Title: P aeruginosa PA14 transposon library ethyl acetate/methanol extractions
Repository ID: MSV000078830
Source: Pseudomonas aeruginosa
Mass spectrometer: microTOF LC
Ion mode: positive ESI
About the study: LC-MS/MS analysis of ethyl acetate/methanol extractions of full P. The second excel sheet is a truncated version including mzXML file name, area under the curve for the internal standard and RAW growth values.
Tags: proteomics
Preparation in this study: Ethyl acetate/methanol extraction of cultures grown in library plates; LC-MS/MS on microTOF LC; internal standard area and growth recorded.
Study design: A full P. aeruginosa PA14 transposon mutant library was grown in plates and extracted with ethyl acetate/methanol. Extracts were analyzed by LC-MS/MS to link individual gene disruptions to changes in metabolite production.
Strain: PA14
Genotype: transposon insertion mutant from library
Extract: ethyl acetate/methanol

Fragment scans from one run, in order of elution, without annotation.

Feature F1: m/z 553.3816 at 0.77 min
{86.105, 9.3} {145.065, 7.6} {147.080, 15.7} {148.059, 7.8} {167.045, 7.0} {185.097, 8.4} {190.135, 6.7} {211.143, 10.5} {212.146, 6.1} {215.148, 8.1} {217.126, 7.0} {228.135, 8.4} {229.163, 15.7} {230.129, 6.7} {244.132, 100.0} {291.073, 7.6} {344.181, 9.0} {409.014, 7.8} {429.174, 6.7} {437.054, 9.3} {440.278, 7.0} {491.135, 9.6}

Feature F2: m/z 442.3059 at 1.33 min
{185.169, 9.2} {188.073, 8.0} {194.092, 6.5} {195.106, 8.5} {213.089, 31.7} {214.093, 6.0} {215.092, 5.0} {230.117, 100.0} {233.069, 17.2} {234.068, 8.7} {244.141, 5.5} {293.109, 5.7}

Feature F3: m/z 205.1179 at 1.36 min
{91.059, 22.2} {105.075, 14.0} {106.999, 7.5} {115.060, 18.0} {116.062, 11.9} {117.064, 23.4} {118.071, 76.6} {119.073, 12.9} {127.060, 12.6} {128.053, 8.9} {130.072, 21.3} {131.075, 6.8} {142.070, 22.4} {143.077, 36.7} {144.084, 77.1} {146.065, 100.0} {147.068, 7.5} {155.058, 9.6} {159.098, 17.8} {160.083, 8.4} {170.060, 7.0} {171.072, 9.3}

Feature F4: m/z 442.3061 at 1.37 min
{70.073, 8.4} {84.088, 5.3} {133.064, 7.7} {173.129, 6.5} {197.150, 6.2} {213.090, 29.5} {214.090, 4.6} {217.088, 5.0} {222.132, 8.4} {226.130, 6.7} {227.100, 4.6} {228.129, 5.0} {230.117, 100.0} {231.113, 5.5} {232.112, 6.7} {233.072, 7.4} {244.136, 8.2} {245.128, 4.8} {269.111, 5.8} {297.183, 4.6} {331.191, 5.8} {387.417, 10.1}

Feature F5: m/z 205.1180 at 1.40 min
{86.098, 8.6} {91.059, 13.4} {93.059, 9.5} {110.080, 8.0} {115.059, 53.1} {117.065, 56.1} {118.068, 63.2} {119.068, 11.0} {130.066, 24.3} {132.083, 27.6} {133.086, 7.4} {142.072, 59.0} {143.075, 100.0} {144.085, 52.8} {145.088, 8.9} {146.063, 88.1} {147.064, 13.1} {156.802, 9.5} {158.089, 10.7} {159.100, 31.4} {170.065, 16.0} {188.068, 26.4}

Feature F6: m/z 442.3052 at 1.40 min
{70.064, 7.5} {86.103, 6.8} {116.078, 6.0} {146.049, 7.7} {147.078, 11.3} {183.056, 4.6} {185.167, 20.1} {187.114, 6.0} {211.146, 5.7} {212.111, 5.7} {213.087, 30.5} {213.176, 4.4} {227.100, 6.8} {230.118, 100.0} {231.115, 9.1} {233.082, 5.3} {234.078, 12.6} {244.129, 21.0} {421.195, 6.6}

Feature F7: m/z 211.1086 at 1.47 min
{70.068, 17.7} {72.051, 7.9} {98.062, 7.4} {154.072, 9.0} {168.072, 100.0} {169.081, 11.7} {183.099, 12.8} {184.099, 9.0} {193.073, 7.9} {195.008, 5.5} {196.067, 38.4} {197.061, 5.2}

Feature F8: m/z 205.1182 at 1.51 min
{91.059, 10.3} {103.060, 7.9} {115.057, 22.8} {116.067, 7.9} {117.063, 21.2} {118.067, 73.0} {128.053, 7.1} {130.070, 22.5} {131.078, 8.2} {132.088, 18.2} {142.072, 14.6} {143.078, 78.3} {144.083, 58.2} {145.089, 18.0} {146.061, 100.0} {147.066, 21.2} {159.094, 10.3} {160.080, 9.3} {170.062, 27.2} {171.064, 7.1} {176.992, 8.5} {188.075, 16.1}

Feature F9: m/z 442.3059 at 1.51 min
{72.086, 5.2} {86.098, 5.6} {102.065, 6.0} {133.063, 11.2} {147.072, 8.2} {185.169, 8.6} {187.166, 5.0} {195.079, 6.7} {196.077, 5.2} {205.095, 8.0} {213.093, 11.2} {214.083, 4.5} {227.109, 5.6} {230.115, 100.0} {231.109, 9.7} {233.073, 12.3} {244.127, 16.8} {253.146, 5.8}

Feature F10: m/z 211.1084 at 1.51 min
{86.104, 12.4} {94.033, 9.3} {120.081, 9.7} {141.055, 7.2} {142.056, 10.7} {155.074, 7.6} {166.065, 12.8} {167.197, 4.8} {168.070, 100.0} {169.075, 38.3} {171.080, 10.7} {174.988, 14.5} {182.086, 10.7} {182.168, 10.3} {183.096, 37.9} {184.096, 8.3} {196.063, 48.6} {197.068, 22.1}

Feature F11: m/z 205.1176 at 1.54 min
{91.059, 24.4} {115.058, 24.7} {116.057, 11.9} {117.061, 24.2} {118.067, 40.3} {130.072, 27.2} {132.081, 6.7} {133.086, 6.7} {142.072, 18.1} {143.078, 62.2} {144.082, 28.1} {145.080, 7.5} {146.063, 100.0} {147.064, 15.3} {148.005, 5.3} {155.066, 8.6} {159.093, 27.8} {166.065, 10.0} {170.066, 6.1} {171.064, 5.8} {188.087, 8.1} {189.081, 6.1}

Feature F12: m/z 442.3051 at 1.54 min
{70.068, 4.5} {86.104, 5.1} {133.056, 5.5} {147.068, 7.3} {155.122, 7.5} {156.076, 6.7} {173.129, 8.6} {185.165, 12.0} {188.083, 5.1} {212.111, 6.5} {213.091, 28.1} {213.161, 7.1} {230.115, 100.0} {231.120, 4.5} {233.061, 6.5} {234.068, 4.3} {244.129, 14.5} {334.073, 7.3} {359.121, 4.9} {363.094, 7.5} {396.134, 3.9} {415.198, 3.9}

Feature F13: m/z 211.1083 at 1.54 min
{96.083, 6.8} {114.101, 5.7} {134.952, 8.9} {140.057, 5.7} {154.068, 9.2} {168.070, 81.4} {169.073, 6.8} {176.983, 11.6} {178.062, 8.4} {181.077, 6.2} {182.082, 23.3} {183.093, 37.9} {184.094, 13.2} {193.081, 7.0} {196.066, 100.0} {197.071, 39.2} {198.073, 6.2}

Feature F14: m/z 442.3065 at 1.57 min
{70.068, 11.1} {71.069, 3.9} {86.098, 12.2} {88.043, 4.1} {100.079, 5.5} {112.142, 3.6} {122.059, 4.8} {133.062, 4.6} {173.129, 3.9} {174.095, 3.8} {185.171, 17.4} {186.165, 4.3} {208.092, 4.2} {212.101, 4.3} {213.094, 16.8} {214.098, 8.5} {230.115, 100.0} {231.126, 15.8} {232.126, 4.8} {233.074, 24.9} {244.134, 6.9} {245.116, 4.9}

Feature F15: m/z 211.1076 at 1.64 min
{96.084, 3.1} {168.070, 100.0} {169.073, 13.2} {182.084, 6.3} {183.096, 31.3} {196.066, 24.2} {197.071, 4.7}

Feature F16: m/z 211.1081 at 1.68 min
{102.969, 4.1} {130.045, 4.8} {141.055, 5.9} {157.081, 3.3} {167.060, 3.1} {168.073, 100.0} {169.074, 14.3} {181.080, 7.3} {182.091, 7.5} {183.095, 35.5} {184.097, 9.9} {196.066, 50.7} {197.080, 4.8}

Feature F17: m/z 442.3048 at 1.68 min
{85.043, 3.6} {86.099, 10.5} {130.052, 4.1} {147.080, 8.5} {173.129, 11.6} {185.171, 7.8} {186.174, 3.1} {197.127, 5.1} {201.126, 3.0} {213.092, 20.1} {230.117, 100.0} {231.114, 5.3} {233.071, 17.9} {234.073, 3.8} {244.134, 30.0} {245.130, 3.7} {323.809, 3.5}

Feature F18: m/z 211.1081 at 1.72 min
{98.062, 9.1} {138.133, 7.1} {139.079, 5.7} {154.076, 7.7} {155.075, 6.5} {166.071, 6.2} {168.072, 100.0} {169.073, 13.3} {171.139, 5.4} {179.085, 6.2} {181.078, 7.4} {182.079, 4.5} {183.092, 33.8} {184.097, 14.2} {192.064, 6.2} {193.073, 6.5} {194.087, 8.5} {196.068, 63.6} {197.075, 21.0}

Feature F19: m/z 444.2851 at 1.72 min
{86.099, 8.1} {130.052, 16.1} {147.080, 29.2} {156.076, 5.2} {169.134, 9.5} {170.140, 4.7} {173.133, 15.2} {174.132, 8.2} {185.169, 7.5} {186.175, 4.4} {197.131, 5.0} {201.129, 8.1} {213.092, 8.9} {227.108, 11.6} {228.110, 9.4} {230.120, 32.9} {231.114, 4.5} {233.074, 7.9} {244.133, 100.0} {245.130, 7.2} {304.158, 4.8} {316.079, 5.7}

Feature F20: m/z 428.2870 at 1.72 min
{86.099, 5.9} {130.051, 14.0} {147.080, 34.8} {148.137, 7.8} {157.163, 8.1} {158.098, 5.7} {164.117, 8.6} {183.160, 5.9} {187.106, 5.9} {199.116, 9.2} {201.090, 5.7} {203.102, 5.7} {204.130, 7.0} {217.145, 7.8} {227.108, 21.6} {233.073, 12.4} {234.069, 7.3} {244.133, 100.0} {245.132, 15.9} {253.158, 7.0} {323.167, 5.9} {337.111, 9.4}

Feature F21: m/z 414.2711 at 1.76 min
{86.099, 9.4} {116.078, 29.5} {130.059, 9.6} {143.117, 7.3} {147.081, 30.1} {148.106, 9.9} {197.133, 7.6} {198.127, 15.5} {199.146, 11.1} {203.102, 6.7} {213.129, 20.2} {224.180, 6.7} {226.121, 7.3} {229.118, 9.1} {244.129, 100.0} {245.137, 11.1} {259.085, 9.1} {266.108, 7.9} {296.108, 8.8} {304.169, 6.1} {311.089, 7.6} {341.196, 7.6}

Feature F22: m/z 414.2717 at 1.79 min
{69.074, 3.1} {85.055, 4.3} {86.098, 6.8} {101.076, 3.3} {130.048, 4.8} {143.122, 14.4} {147.079, 16.1} {213.127, 19.8} {214.129, 7.6} {227.104, 13.4} {244.133, 100.0} {245.135, 12.6} {261.120, 5.9} {290.138, 3.6} {377.172, 3.3}

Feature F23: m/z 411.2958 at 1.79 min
{70.068, 20.3} {84.082, 5.3} {86.098, 14.9} {116.075, 10.2} {136.081, 5.9} {143.119, 11.0} {145.073, 5.5} {147.082, 12.3} {161.060, 5.3} {199.142, 5.3} {213.126, 100.0} {214.125, 7.2} {217.774, 5.9} {227.107, 8.4} {231.123, 6.8} {233.124, 5.5} {239.118, 7.0} {244.130, 61.8} {266.139, 6.8} {310.145, 6.1} {314.188, 6.1} {316.656, 8.8}

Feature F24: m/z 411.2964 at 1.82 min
{70.068, 4.0} {72.083, 15.5} {86.097, 5.1} {116.069, 16.3} {123.075, 3.4} {129.101, 5.0} {130.051, 5.4} {143.114, 4.7} {147.078, 10.9} {148.074, 4.0} {154.107, 3.6} {167.127, 5.1} {171.152, 12.4} {199.105, 3.7} {212.991, 5.3} {213.125, 100.0} {214.125, 12.2} {219.111, 5.0} {226.121, 4.7} {244.132, 41.7} {269.152, 5.6} {283.133, 4.0}

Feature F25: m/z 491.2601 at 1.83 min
{120.086, 15.8} {140.072, 8.3} {154.065, 18.5} {182.051, 37.3} {183.150, 18.2} {199.178, 11.3} {203.109, 9.4} {205.086, 11.5} {218.135, 15.8} {229.157, 100.0} {230.162, 17.2} {233.075, 12.1} {242.133, 8.6} {244.135, 28.7} {245.130, 9.6} {263.074, 23.3} {310.055, 9.6} {341.186, 39.1} {401.174, 9.4} {422.202, 9.6} {427.219, 13.1} {437.239, 9.9}

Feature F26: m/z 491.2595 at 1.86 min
{101.032, 18.9} {121.082, 7.6} {147.084, 9.5} {171.079, 54.7} {182.047, 56.1} {183.150, 13.5} {184.151, 10.9} {199.072, 23.7} {201.129, 12.1} {215.141, 19.1} {217.136, 20.9} {221.069, 10.5} {229.157, 100.0} {239.144, 10.9} {244.131, 46.7} {245.132, 11.1} {246.040, 17.5} {246.135, 12.9} {263.073, 22.3} {268.132, 10.9} {341.184, 15.1} {428.219, 8.7}

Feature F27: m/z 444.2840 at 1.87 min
{72.083, 8.0} {109.046, 7.0} {130.052, 19.2} {147.081, 41.3} {148.075, 5.8} {155.066, 7.4} {173.130, 17.8} {185.175, 6.4} {186.095, 6.6} {186.182, 6.4} {212.102, 6.8} {213.136, 18.4} {215.141, 8.6} {217.126, 6.4} {227.102, 14.6} {231.099, 12.4} {232.103, 5.6} {244.134, 100.0} {245.124, 12.4} {317.167, 7.2} {352.114, 6.6} {429.755, 7.6}

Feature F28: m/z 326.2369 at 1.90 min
{86.093, 10.3} {98.066, 7.5} {116.071, 19.5} {144.054, 6.6} {146.104, 11.2} {156.076, 14.6} {164.109, 7.7} {183.153, 33.5} {185.158, 8.0} {194.128, 6.3} {199.116, 6.3} {211.155, 10.0} {212.139, 6.9} {213.123, 100.0} {214.128, 22.4} {223.046, 8.0} {225.126, 7.7} {229.158, 31.0} {247.039, 7.2} {274.102, 6.6} {276.168, 10.3} {305.159, 8.3}

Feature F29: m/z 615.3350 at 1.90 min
{70.068, 7.7} {129.103, 12.6} {150.064, 14.8} {158.090, 4.6} {181.102, 12.6} {195.114, 7.5} {201.108, 5.0} {209.093, 12.1} {210.102, 4.5} {222.130, 6.0} {240.140, 18.9} {247.112, 100.0} {248.124, 9.9} {249.113, 6.6} {258.112, 6.1} {334.156, 6.5} {337.187, 4.6} {351.161, 8.4} {358.141, 4.8} {369.180, 23.2} {438.232, 5.5} {460.713, 4.8}

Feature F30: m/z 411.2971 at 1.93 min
{70.070, 12.2} {116.071, 10.0} {117.077, 4.2} {171.155, 14.9} {213.128, 100.0} {214.125, 8.0} {283.145, 4.0} {349.130, 4.1} {359.110, 3.2}
